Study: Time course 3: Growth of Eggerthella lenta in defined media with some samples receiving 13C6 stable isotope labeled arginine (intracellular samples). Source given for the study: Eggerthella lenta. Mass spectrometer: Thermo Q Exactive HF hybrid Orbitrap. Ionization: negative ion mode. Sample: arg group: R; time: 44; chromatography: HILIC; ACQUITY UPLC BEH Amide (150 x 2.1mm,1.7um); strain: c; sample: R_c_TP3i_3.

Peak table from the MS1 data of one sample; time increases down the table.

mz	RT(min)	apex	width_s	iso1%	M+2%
290.8541	1.04	1.6e5	1	-	-
242.8879	1.04	1.4e5	2	-	-
140.9862	1.04	1.3e5	4	-	-
118.9243	1.04	1.2e5	2	-	-
215.8686	1.04	1.0e5	3	-	-
232.8591	1.04	9.2e4	2	-	-
205.8401	1.04	7.3e4	2	-	-
217.8658	1.04	7.0e4	3	-	-
202.9292	1.04	7.0e4	3	-	-
172.9581	1.04	6.2e4	3	-	-
131.0907	1.04	5.8e4	2	-	-
249.9220	1.04	5.1e4	4	-	-
365.0734	1.04	4.5e4	2	-	-
221.8747	1.04	4.4e4	1	-	-
204.9322	1.04	4.3e4	4	-	-
125.8732	1.04	3.4e4	3	-	-
269.2127	1.04	2.7e4	3	-	-
223.8724	1.04	2.5e4	4	-	-
246.8641	1.04	2.4e4	2	-	-
129.9758	1.04	1.9e4	2	-	-
158.9392	1.04	1.9e4	3	-	-
250.9202	1.04	1.9e4	2	-	-
205.9232	1.04	1.9e4	2	-	-
240.9112	1.04	1.5e5	2	-	-
249.1498	1.04	1.1e5	2	-	-
239.0926	1.04	1.1e5	2	-	-
198.0330	1.04	9.9e4	2	-	-
348.8595	1.04	8.7e4	2	-	-
225.8975	1.04	7.9e4	4	-	-
242.0286	1.04	7.9e4	2	-	-
147.9392	1.04	7.6e4	8	-	-
390.8707	1.04	7.4e4	4	-	-
321.8724	1.04	7.4e4	2	-	-
234.1504	1.04	7.4e4	2	-	-
152.0354	1.04	7.3e4	2	-	-
212.9794	1.04	7.2e4	2	-	-
191.9286	1.04	6.6e4	3	-	-
334.8640	1.04	6.0e4	2	-	-
307.8562	1.04	6.0e4	3	-	-
174.9562	1.04	5.8e4	4	-	-
199.0766	1.04	5.7e4	2	-	-
341.2699	1.04	4.9e4	2	-	-
173.1045	1.04	4.8e4	3	-	-
87.9254	1.04	4.5e4	3	-	-
311.2232	1.04	4.5e4	4	-	-
108.9357	1.04	4.5e4	8	-	-
185.9475	1.04	4.4e4	6	-	-
335.8622	1.04	4.4e4	2	-	-
365.8498	1.04	4.0e4	3	-	-
200.0300	1.04	3.5e4	2	-	-
180.9192	1.04	3.5e4	4	-	-
353.8496	1.04	3.3e4	3	-	-
141.0016	1.04	3.3e4	16	-	-
493.8204	1.04	3.1e4	2	-	-
340.8550	1.04	3.0e4	4	-	-
285.9090	1.04	2.9e4	4	-	-
320.8645	1.04	2.8e4	3	-	-
227.8947	1.04	2.7e4	3	-	-
275.8801	1.04	2.7e4	3	-	-
94.9808	1.04	1.5e4	2	-	-
164.0718	1.05	1.8e5	4	11	-
233.9304	1.05	1.3e5	6	-	-
321.2106	1.05	1.3e5	2	-	-
220.1346	1.05	1.2e5	2	-	-
349.8678	1.05	1.1e5	4	-	-
168.9895	1.05	1.0e5	3	-	-
241.1084	1.05	9.9e4	4	-	-
230.9670	1.05	8.0e4	5	-	-
213.1498	1.05	7.7e4	2	-	-
188.9416	1.05	7.5e4	5	-	-
199.1341	1.05	7.1e4	3	-	-
297.2435	1.05	7.0e4	2	-	-
366.8580	1.05	6.9e4	3	-	-
197.8900	1.05	6.8e4	4	-	-
297.1709	1.05	6.5e4	2	-	-
439.1097	1.05	5.9e4	3	-	-
90.9878	1.05	5.8e4	2	-	-
298.9434	1.05	5.7e4	5	-	-
313.2386	1.05	5.6e4	5	-	-
118.0299	1.05	4.3e4	3	-	-
283.1916	1.05	4.3e4	3	-	-
186.9338	1.05	4.2e4	4	-	-
157.9313	1.05	4.2e4	3	-	-
123.9020	1.05	4.0e4	3	-	-
227.1293	1.05	3.6e4	3	-	-
73.2952	1.05	3.4e4	3	-	-
269.1762	1.05	3.2e4	3	-	-
148.0439	1.05	2.6e4	4	-	-
137.0358	1.05	2.1e4	3	-	-
182.8966	1.05	1.9e4	3	-	-
60.4752	1.05	1.3e4	3	-	-
127.0402	1.07	1.4e5	3	-	-
109.0295	1.07	1.2e5	5	-	-
128.0718	1.07	3.9e4	7	-	-
141.0306	1.07	3.4e4	15	-	-
255.1604	1.07	3.2e4	4	-	-
350.1261	1.07	2.8e4	3	-	-
84.0092	1.07	2.2e4	5	-	-
213.8835	1.07	2.0e4	4	-	-
195.9061	1.07	1.0e5	4	-	-
